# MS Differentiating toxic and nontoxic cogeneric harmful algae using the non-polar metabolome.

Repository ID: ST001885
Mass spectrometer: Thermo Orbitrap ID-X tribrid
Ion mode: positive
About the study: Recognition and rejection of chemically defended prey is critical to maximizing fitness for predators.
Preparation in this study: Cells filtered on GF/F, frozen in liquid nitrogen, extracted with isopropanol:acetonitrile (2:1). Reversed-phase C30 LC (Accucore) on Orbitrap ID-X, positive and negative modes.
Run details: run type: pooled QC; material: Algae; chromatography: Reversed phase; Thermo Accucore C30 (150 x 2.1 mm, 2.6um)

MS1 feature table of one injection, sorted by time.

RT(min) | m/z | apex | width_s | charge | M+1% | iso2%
8.40 | 1242.964 | 9.8e5 | 8 | - | - | -
8.41 | 994.880 | 3.3e6 | 3 | 1 | 64 | 21
8.41 | 1008.895 | 2.6e6 | 3 | 1 | 63 | 25
8.41 | 903.741 | 1.3e6 | 3 | 1 | 64 | 20
8.41 | 968.864 | 1.3e6 | 4 | 1 | 77 | -
8.41 | 1126.880 | 1.1e6 | 4 | 1 | 76 | 32
8.41 | 982.880 | 8.8e5 | 4 | 1 | 79 | 30
8.41 | 1026.848 | 7.6e5 | 6 | 1 | 65 | -
8.41 | 1005.788 | 5.6e5 | 3 | - | - | -
8.42 | 942.849 | 2.0e6 | 4 | - | - | -
8.42 | 860.770 | 1.5e6 | 6 | 1 | 64 | -
8.42 | 882.791 | 1.5e6 | 4 | 1 | 64 | -
8.42 | 1090.901 | 1.3e6 | 12 | - | - | -
8.43 | 1755.537 | 9.8e5 | 4 | 1 | 115 | 77
8.43 | 1115.904 | 8.1e5 | 17 | - | - | -
8.44 | 1729.521 | 8.5e5 | 7 | 1 | 106 | -
8.44 | 921.713 | 5.9e5 | 3 | - | - | -
8.44 | 869.699 | 5.7e5 | 3 | - | - | -
8.45 | 1684.462 | 2.5e6 | 9 | 1 | 131 | 74
8.45 | 1703.507 | 2.1e6 | 3 | 1 | 71 | -
8.45 | 880.796 | 1.2e6 | 4 | 1 | 53 | -
8.45 | 1677.491 | 8.4e5 | 3 | 1 | 136 | -
8.46 | 875.781 | 3.8e6 | 4 | - | - | -
8.46 | 904.833 | 2.9e6 | 6 | 1 | 60 | -
8.46 | 890.817 | 1.3e6 | 7 | 1 | 71 | -
8.46 | 1214.035 | 8.7e5 | 6 | - | - | -
8.46 | 831.740 | 6.2e5 | 6 | - | - | -
8.46 | 936.802 | 5.7e5 | 6 | - | - | -
8.47 | 863.781 | 1.1e6 | 5 | - | - | -
8.47 | 910.786 | 6.2e5 | 5 | - | - | -
8.48 | 523.472 | 3.0e6 | 4 | 1 | 36 | -
8.48 | 173.448 | 1.4e6 | 5 | - | - | -
8.48 | 889.797 | 1.2e6 | 5 | 1 | 88 | -
8.48 | 603.535 | 8.4e5 | 4 | - | - | -
8.48 | 911.789 | 6.2e5 | 5 | - | - | -
8.48 | 1239.047 | 6.1e5 | 3 | - | - | -
8.48 | 854.759 | 2.7e6 | 6 | 1 | 78 | 18
8.48 | 1024.833 | 2.1e6 | 4 | 1 | 76 | 31
8.49 | 878.817 | 2.7e6 | 6 | - | - | -
8.49 | 879.820 | 2.5e6 | 5 | - | - | -
8.49 | 864.801 | 2.2e6 | 5 | 1 | 28 | -
8.49 | 577.519 | 2.1e6 | 5 | 1 | 57 | -
8.49 | 1141.920 | 1.5e6 | 12 | - | - | -
8.49 | 1606.415 | 1.3e6 | 3 | 1 | 113 | 70
8.49 | 802.698 | 1.2e6 | 6 | - | - | -
8.49 | 864.784 | 8.7e5 | 5 | - | - | -
8.50 | 880.833 | 4.7e6 | 4 | 1 | 50 | 19
8.50 | 851.789 | 3.5e6 | 4 | 1 | 32 | 12
8.50 | 1942.522 | 2.7e6 | 4 | 1 | 187 | -
8.50 | 1213.031 | 1.1e6 | 6 | - | - | -
8.50 | 1091.904 | 9.9e5 | 14 | - | - | -
8.50 | 1219.967 | 9.1e5 | 9 | - | - | -
8.50 | 1280.958 | 8.6e5 | 3 | 1 | 106 | 57
8.50 | 858.791 | 8.5e5 | 4 | - | - | -
8.50 | 1575.443 | 8.3e5 | 3 | 1 | 106 | -
8.50 | 1218.964 | 7.2e5 | 11 | - | - | -
8.50 | 1714.531 | 7.1e5 | 5 | - | - | -
8.51 | 173.449 | 1.6e6 | 6 | - | - | -
8.51 | 895.698 | 9.0e5 | 6 | 1 | 39 | -
8.51 | 1972.533 | 8.6e5 | 2 | - | - | -
8.52 | 908.807 | 3.7e6 | 4 | 1 | 84 | -
8.52 | 1140.917 | 1.8e6 | 12 | - | - | -
8.52 | 1000.833 | 1.6e6 | 4 | - | - | -
8.52 | 801.695 | 1.4e6 | 6 | - | - | -
8.52 | 927.811 | 5.4e5 | 2 | - | - | -
8.53 | 882.791 | 2.5e6 | 4 | 1 | 78 | 18
8.53 | 916.796 | 9.6e5 | 6 | 1 | 82 | -
8.53 | 859.795 | 7.5e5 | 5 | - | - | -
8.53 | 906.791 | 7.3e5 | 4 | - | - | -
8.54 | 1705.522 | 2.9e6 | 6 | 1 | 130 | 78
8.54 | 1092.916 | 2.2e6 | 7 | 1 | 82 | 33
8.54 | 1731.536 | 1.3e6 | 4 | 1 | 112 | 94
8.54 | 930.849 | 9.4e5 | 4 | 1 | 62 | -
8.55 | 926.808 | 1.5e6 | 6 | 1 | 23 | -
8.55 | 1036.869 | 9.6e5 | 4 | - | - | -
8.55 | 886.786 | 8.3e5 | 3 | 1 | 66 | -
8.55 | 1118.924 | 6.4e5 | 8 | 1 | 78 | -
8.56 | 902.817 | 2.3e6 | 3 | 1 | 70 | -
8.56 | 1116.917 | 2.0e6 | 12 | - | - | -
8.56 | 1710.477 | 1.2e6 | 4 | 1 | 111 | 70
8.56 | 983.883 | 5.5e5 | 4 | - | - | -
8.57 | 968.864 | 9.0e5 | 5 | 1 | 84 | -
8.57 | 1076.864 | 5.6e5 | 4 | 1 | 93 | -
8.58 | 1143.936 | 3.3e6 | 8 | - | - | -
8.58 | 903.741 | 8.2e5 | 4 | 1 | 70 | -
8.59 | 1147.888 | 9.8e5 | 7 | 1 | 91 | 42
8.59 | 1097.872 | 6.2e5 | 6 | 1 | 81 | 29
8.60 | 1142.932 | 4.0e6 | 8 | - | - | -
8.60 | 1159.866 | 3.1e6 | 3 | 1 | 72 | 43
8.60 | 1117.920 | 1.7e6 | 13 | - | - | -
8.60 | 1224.989 | 1.4e6 | 4 | 1 | 98 | 36
8.61 | 1198.974 | 1.1e6 | 4 | 1 | 91 | 38
8.61 | 1239.005 | 9.8e5 | 4 | 1 | 99 | 59
8.61 | 1182.942 | 6.4e5 | 3 | 1 | 97 | -
8.62 | 1133.851 | 1.8e6 | 4 | 1 | 74 | 39
8.62 | 830.760 | 1.7e6 | 4 | 1 | 56 | 24
8.62 | 1212.989 | 7.7e5 | 4 | 1 | 97 | 37
8.63 | 976.833 | 2.2e6 | 4 | 1 | 75 | -
8.63 | 905.757 | 6.6e5 | 6 | 1 | 53 | -
8.64 | 862.786 | 2.1e6 | 7 | 1 | 51 | 25
8.64 | 970.880 | 8.0e5 | 7 | 1 | 69 | 31
8.64 | 984.896 | 6.3e5 | 3 | 1 | 82 | -
8.65 | 980.901 | 1.2e6 | 4 | 1 | 82 | 35
8.65 | 1078.895 | 1.1e6 | 4 | 1 | 100 | 34
8.65 | 994.916 | 9.5e5 | 4 | 1 | 68 | 33
8.65 | 915.778 | 8.8e5 | 5 | 1 | 54 | 25
8.66 | 954.885 | 1.5e6 | 5 | 1 | 88 | 27
8.66 | 968.901 | 1.2e6 | 5 | 1 | 74 | 23
8.67 | 1731.538 | 8.4e5 | 4 | 1 | 130 | 80
8.67 | 889.762 | 6.8e5 | 6 | 1 | 78 | -
8.67 | 1755.539 | 6.4e5 | 3 | 1 | 95 | 78
8.68 | 974.817 | 4.2e6 | 4 | 1 | 65 | -
8.68 | 1020.896 | 4.1e6 | 5 | 1 | 67 | 26
8.68 | 955.772 | 3.1e6 | 6 | 1 | 62 | 24
8.68 | 1034.911 | 2.6e6 | 6 | 1 | 80 | 32
8.68 | 946.871 | 2.5e6 | 6 | 1 | 24 | -
8.68 | 1781.554 | 2.2e6 | 4 | 1 | 114 | 83
8.68 | 978.849 | 1.4e6 | 4 | - | - | -
8.68 | 1857.586 | 1.0e6 | 3 | 1 | 172 | -
8.68 | 1786.509 | 8.5e5 | 4 | 1 | 129 | 102
8.68 | 1807.569 | 6.3e5 | 4 | 1 | 130 | -
8.69 | 836.771 | 2.8e6 | 5 | 1 | 75 | 20
8.69 | 1831.570 | 1.8e6 | 4 | 1 | 131 | 96
8.69 | 980.864 | 8.1e5 | 4 | 1 | 91 | -
8.69 | 1040.885 | 7.1e5 | 9 | 1 | 69 | -
8.69 | 1836.525 | 6.3e5 | 3 | 1 | 114 | 89
8.70 | 966.848 | 6.3e5 | 3 | 1 | 81 | -
8.70 | 898.786 | 4.2e6 | 4 | 1 | 62 | -
8.70 | 953.837 | 1.6e6 | 4 | 1 | 57 | -
8.70 | 945.731 | 7.7e5 | 5 | 1 | 59 | -
8.70 | 810.755 | 7.1e5 | 6 | 1 | 77 | -
8.72 | 754.729 | 8.3e5 | 4 | 1 | 56 | -
8.72 | 1909.616 | 5.5e5 | 3 | 1 | 127 | 94
8.73 | 1120.939 | 7.9e5 | 11 | - | - | -
8.74 | 493.408 | 1.0e6 | 17 | - | - | -
8.75 | 1072.927 | 4.2e6 | 5 | 1 | 84 | 32
8.75 | 1086.942 | 3.6e6 | 4 | 1 | 67 | 34
8.75 | 856.775 | 2.4e6 | 4 | 1 | 55 | 19
8.75 | 1031.883 | 1.1e6 | 4 | 1 | 29 | -
8.75 | 922.786 | 8.8e5 | 2 | - | - | -
8.75 | 808.776 | 8.6e5 | 4 | 1 | 46 | 11
8.75 | 896.771 | 5.6e5 | 2 | 1 | 46 | -
8.76 | 981.788 | 2.8e6 | 4 | 1 | 64 | 25
8.76 | 1046.911 | 2.2e6 | 4 | 1 | 83 | 26
8.76 | 1060.927 | 1.5e6 | 5 | 1 | 89 | 37
8.76 | 1123.887 | 8.7e5 | 7 | 1 | 73 | -
8.77 | 1118.932 | 2.8e6 | 15 | 1 | 76 | -
8.77 | 479.392 | 2.1e6 | 20 | - | - | -
8.77 | 1026.848 | 9.9e5 | 4 | 1 | 69 | -
8.77 | 458.420 | 6.4e5 | 18 | 1 | 36 | -
8.79 | 1168.948 | 3.3e6 | 15 | 1 | 83 | 28
8.79 | 1144.948 | 2.3e6 | 14 | 1 | 83 | -
8.79 | 1194.963 | 1.4e6 | 14 | 1 | 89 | -
8.79 | 1416.159 | 9.5e5 | 3 | 1 | 110 | 60
8.79 | 1042.901 | 9.0e5 | 8 | 1 | 77 | -
8.79 | 1173.903 | 7.7e5 | 9 | 1 | 84 | 28
8.79 | 1149.903 | 7.0e5 | 6 | 1 | 71 | 37
8.79 | 1070.932 | 6.0e5 | 5 | 1 | 87 | -
8.80 | 492.405 | 2.7e6 | 19 | - | - | -
8.80 | 369.352 | 1.8e6 | 4 | 1 | 34 | -
8.80 | 413.266 | 1.0e6 | 7 | - | - | -
8.80 | 719.574 | 7.8e5 | 3 | 1 | 50 | -
8.80 | 860.807 | 6.1e5 | 4 | 1 | 55 | 27
8.81 | 1000.833 | 1.5e6 | 4 | 1 | 69 | -
8.82 | 952.833 | 1.0e6 | 4 | - | - | -
8.82 | 926.817 | 3.9e6 | 4 | 1 | 69 | 20
8.82 | 907.773 | 1.2e6 | 4 | 1 | 79 | 21
8.82 | 1573.387 | 8.4e5 | 3 | 1 | 116 | 74
8.84 | 972.895 | 3.0e6 | 4 | 1 | 59 | 19
8.84 | 986.911 | 1.8e6 | 4 | 1 | 73 | 25
8.84 | 970.880 | 6.9e5 | 3 | 1 | 45 | -
8.85 | 1740.525 | 3.3e6 | 5 | 1 | 105 | 74
8.85 | 1761.584 | 2.8e6 | 4 | 1 | 105 | 81
8.85 | 919.852 | 9.1e5 | 7 | - | - | -
8.85 | 949.745 | 7.4e5 | 8 | - | - | -
8.86 | 932.864 | 3.4e6 | 5 | 1 | 57 | -
8.86 | 908.806 | 1.8e6 | 5 | 1 | 79 | -
8.86 | 890.817 | 6.5e5 | 6 | - | - | -
8.86 | 1741.559 | 6.3e5 | 4 | - | - | -
8.86 | 1267.078 | 6.2e5 | 4 | 1 | 95 | -
8.86 | 929.828 | 6.2e5 | 7 | - | - | -
8.87 | 603.535 | 1.1e6 | 4 | 1 | 39 | -
8.88 | 577.519 | 4.0e6 | 6 | 1 | 49 | -
8.88 | 1714.509 | 4.0e6 | 6 | 1 | 147 | 93
8.88 | 917.828 | 1.3e6 | 4 | 1 | 54 | -
8.88 | 918.849 | 1.3e6 | 6 | - | - | -
8.88 | 892.833 | 9.9e5 | 7 | - | - | -
8.88 | 173.449 | 9.1e5 | 4 | - | - | -
8.89 | 1742.563 | 1.3e6 | 3 | 1 | 56 | -
8.89 | 1241.063 | 8.8e5 | 7 | 1 | 88 | -
8.89 | 1715.544 | 6.9e5 | 4 | 1 | 103 | 96
8.89 | 1665.528 | 6.8e5 | 4 | - | - | -
8.90 | 906.849 | 3.3e6 | 4 | 1 | 60 | -
8.90 | 832.776 | 3.0e6 | 4 | 1 | 56 | -
8.90 | 551.503 | 2.0e6 | 4 | 1 | 29 | -
8.90 | 891.812 | 1.2e6 | 4 | - | - | -
8.90 | 952.869 | 1.1e6 | 4 | 1 | 53 | -
8.90 | 1068.917 | 1.0e6 | 24 | - | - | -
8.90 | 778.765 | 5.7e5 | 9 | - | - | -
8.91 | 1657.523 | 3.8e6 | 4 | 1 | 112 | 72
